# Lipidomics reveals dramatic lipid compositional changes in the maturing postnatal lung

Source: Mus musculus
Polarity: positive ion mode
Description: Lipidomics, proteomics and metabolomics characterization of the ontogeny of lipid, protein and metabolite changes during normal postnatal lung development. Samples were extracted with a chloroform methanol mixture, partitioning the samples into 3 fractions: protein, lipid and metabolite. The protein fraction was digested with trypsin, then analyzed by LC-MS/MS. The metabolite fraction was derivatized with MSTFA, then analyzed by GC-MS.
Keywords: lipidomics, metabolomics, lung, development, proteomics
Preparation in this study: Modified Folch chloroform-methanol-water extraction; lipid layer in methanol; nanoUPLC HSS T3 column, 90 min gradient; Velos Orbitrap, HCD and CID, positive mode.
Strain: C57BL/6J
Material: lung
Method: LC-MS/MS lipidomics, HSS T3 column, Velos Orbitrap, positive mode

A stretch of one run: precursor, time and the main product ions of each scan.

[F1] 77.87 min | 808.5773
791.5774 89
790.5616 133
772.8918 32
750.5552 819
749.5439 636
748.5978 55
684.7153 132
667.6870 87
625.5897 83
563.4982 46
549.5166 32
537.5240 44
509.4918 36
420.4288 34
417.2812 32
392.2263 41
185.0942 51
184.0310 999

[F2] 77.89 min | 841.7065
824.7740 137
823.7483 482
807.6409 61
798.1611 34
794.6968 38
783.6151 176
782.5808 580
781.6056 121
756.6794 290
687.3240 32
672.0874 30
656.5900 76
624.5813 61
545.4489 37
496.4691 98
184.9985 51
183.9637 999

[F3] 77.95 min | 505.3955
489.3751 107
488.3978 307
487.4285 999
486.4409 64
475.9895 52
470.3264 55
469.4214 50
459.3890 88
449.2953 64
448.3691 75
447.2841 214
445.2444 88
444.3955 60
430.7711 62
429.2745 86
427.3606 50
395.2892 60
376.8433 44
373.1355 54
366.2703 44
364.3817 128
343.0691 61
333.2859 60
307.3493 48
294.2975 42
283.1310 71
269.1736 57
221.0584 54

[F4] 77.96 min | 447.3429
432.1812 32
431.3528 91
430.3322 115
308.2363 321
307.2025 219
290.1372 999
289.1911 702
148.9758 77
142.1080 375
141.1022 748
99.1036 189
85.1113 269

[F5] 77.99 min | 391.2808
374.1832 62
373.3011 116
331.2935 82
279.0912 999
261.0110 234
167.0214 191
148.9612 978
113.1162 343
71.0978 127

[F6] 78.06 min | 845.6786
828.7709 119
827.7094 176
786.8346 34
600.5807 40
548.4374 31
185.0726 134
184.0007 999

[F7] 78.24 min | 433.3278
433.3335 31
210.9485 102
208.9516 89
149.0224 240
98.9837 999

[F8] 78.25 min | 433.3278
425.2260 65
416.2361 194
415.2844 433
398.2536 45
391.3030 57
375.2438 109
374.3031 40
373.3160 105
345.0880 62
341.2682 48
324.0690 41
322.9377 700
321.9196 108
320.8774 890
318.9856 92
307.1819 324
293.2325 410
289.1877 915
287.2721 42
275.0245 999
261.2888 35
239.1334 46
210.9494 116
208.9780 41
148.9910 174
141.0645 864
127.0637 604
85.0976 359

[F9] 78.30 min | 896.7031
880.4998 41
879.8026 999
878.7603 128
861.8196 73
837.7889 45
820.6873 31
811.6742 37
651.5647 36
623.5670 373
602.5995 30
601.7163 75
600.9758 47
599.5454 291
597.5563 67
577.6044 69
575.5460 274
551.5173 887
549.6102 76
547.5150 34
313.2277 37
311.2170 52
285.2162 34
183.9615 396

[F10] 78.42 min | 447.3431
429.3590 37
307.1187 350
289.0422 999
148.9996 58
141.0770 678
99.0603 177

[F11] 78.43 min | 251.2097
234.7568 63
234.1228 257
233.1484 719
215.1830 75
209.1281 68
207.1820 41
205.1342 33
195.0573 44
194.0950 441
193.1323 272
192.1069 129
191.1739 499
179.1575 244
178.1464 100
175.0592 60
154.0676 999
152.0767 46
151.1930 35
141.1371 40
139.0573 249
138.0738 169
124.1337 200
123.1585 75

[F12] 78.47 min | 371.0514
355.1075 659
354.2820 105
353.2183 674
352.3238 112
335.3110 102
328.9635 999
328.1086 51
314.2610 71
313.1542 126
312.2370 71
311.1501 224
310.2094 59
294.9608 120
288.3003 67
287.1391 50
274.3004 41
268.7558 64
259.2542 416
244.2740 56
241.1841 173
230.2826 43
213.1505 36
206.1831 35
195.0597 277
161.0397 42
147.0342 121
129.0267 130
111.1127 35

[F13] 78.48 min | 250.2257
233.0925 101
232.1324 307
193.1158 591
191.1331 47
190.0826 422
189.2076 31
187.0683 33
179.0965 361
178.0931 625
176.1076 41
153.0633 234
140.0560 213
138.0579 999

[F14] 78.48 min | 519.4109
447.2955 781
408.3976 424
348.8003 529
297.0110 406
199.0862 499
195.0981 476
123.1164 597
123.0795 532
118.9104 430
116.0335 399
109.1006 999
100.1114 729
95.0850 992

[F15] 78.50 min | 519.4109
505.0571 100
502.2994 503
501.3645 999
483.4103 96
477.4723 86
476.4040 73
475.4133 116
474.4207 81
462.4064 136
461.4203 361
459.4128 241
447.3816 148
445.2014 163
443.1320 87
431.3748 66
427.7117 68
425.3927 73
419.2661 91
376.2617 88
371.3250 193
295.1273 87
281.1273 91
277.2868 84
255.2200 82
241.1620 124
239.1683 77
183.0501 114
175.2103 99

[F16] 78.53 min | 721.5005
721.5111 396
703.5745 494
686.4838 62
685.5243 62
683.6398 42
677.6091 44
663.5392 223
661.5145 192
647.3750 108
643.6268 44
609.5165 95
597.5678 80
591.4464 157
580.8475 85
549.2513 44
537.5133 180
534.6036 41
531.5835 57
493.3712 135
483.4977 69
465.3279 96
437.4136 58
385.2845 75
375.1992 41
353.1254 44
327.0959 51
184.9903 215
183.9531 999

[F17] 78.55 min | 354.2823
337.1962 323
336.1292 58
175.0778 647
103.0635 999

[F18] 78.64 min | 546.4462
530.0616 40
529.3533 999
528.4432 497
527.4363 37
511.3732 115
504.5082 72
501.5025 32
489.3723 61
488.2627 202
487.2597 62
486.2777 73
474.4648 54
472.2469 32
470.3139 66
465.1928 39
447.3415 719
446.5468 60
411.2586 34
375.3139 31
372.2689 33
322.3209 39
293.1990 39
262.2751 57
259.0349 41
239.0861 39

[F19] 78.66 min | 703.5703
686.4363 65
685.5530 228
645.1495 41
365.2971 135
364.2977 128
340.3405 46
339.2691 32
184.0051 999

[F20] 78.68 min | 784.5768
767.7916 43
766.8158 217
749.6541 31
741.6550 33
727.9562 39
726.5635 411
725.5122 664
643.7087 80
601.6411 102
364.3636 30
184.9113 86
184.0305 999

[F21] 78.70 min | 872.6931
855.7550 999
854.5544 95
837.6311 90
814.6770 30
627.5719 60
601.5986 82
599.5657 481
577.6272 109
575.5048 525
573.5653 147
551.5146 207
523.4588 31
287.1962 37
184.9955 55
183.9857 280

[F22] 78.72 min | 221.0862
204.2041 234
203.1909 493
193.1570 72
179.1894 66
178.1857 279
175.1359 54
165.0308 82
164.1577 683
163.1268 52
161.1802 107
151.1127 58
149.1752 37
138.0880 999
136.1077 71
123.1446 39
121.1220 32
109.1273 37
98.1026 55

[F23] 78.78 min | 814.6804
814.6738 53
797.7251 45
796.6075 357
673.5485 81
185.0161 131
183.9869 999

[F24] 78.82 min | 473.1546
417.2161 384
361.1539 111
325.1585 31
237.0814 630
195.0347 999
167.1544 43
116.9676 126
103.0748 173

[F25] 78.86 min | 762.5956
745.6755 31
744.6305 73
719.4493 51
704.5828 83
663.4667 439
621.5315 112
478.4239 31
185.0405 108
184.0395 999

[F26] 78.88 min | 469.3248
460.8192 234
453.2845 112
452.3173 387
451.2877 999
434.3281 113
433.2551 151
426.3752 75
425.3846 55
415.2954 62
412.1740 85
411.1484 346
410.3312 155
409.3736 247
393.2685 73
381.3702 57
351.3628 89
342.2947 63
337.1919 105
330.3133 77
329.1639 428
321.1554 64
307.2838 92
297.1444 68
296.3615 56
213.0739 85
209.0808 86
180.9184 67
171.0297 114

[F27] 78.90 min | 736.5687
719.6743 41
718.7578 249
678.5378 49
663.5311 62
595.6323 54
575.4638 30
552.5510 30
547.4967 43
519.5040 121
497.4010 41
491.4514 48
439.4433 126
185.9996 110
184.9913 316
183.9652 999

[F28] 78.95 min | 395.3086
378.1917 297
377.3213 999
367.1255 61
360.1616 46
359.1963 188
351.3065 84
349.1321 109
339.1409 63
338.2420 120
337.2091 262
336.2205 55
335.2087 268
332.2178 69
323.2296 39
308.3700 44
307.2668 69
299.2576 58
293.1251 35
291.1380 36
289.1957 59
251.0944 68
240.2298 73
235.2209 41
234.0819 36
207.1811 51
193.2011 54
123.0202 57
111.0941 34

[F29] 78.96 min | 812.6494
795.6819 50
794.6836 240
793.8938 35
769.5741 32
754.6328 235
753.5924 126
671.5516 202
629.6364 31
627.5782 56
539.4971 30
467.5404 40
185.0297 93
183.9756 999

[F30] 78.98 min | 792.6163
774.6099 54
734.6039 48
668.6564 36
651.5977 999
575.5482 126
547.5935 93
519.5145 111
495.5254 146
183.9933 64
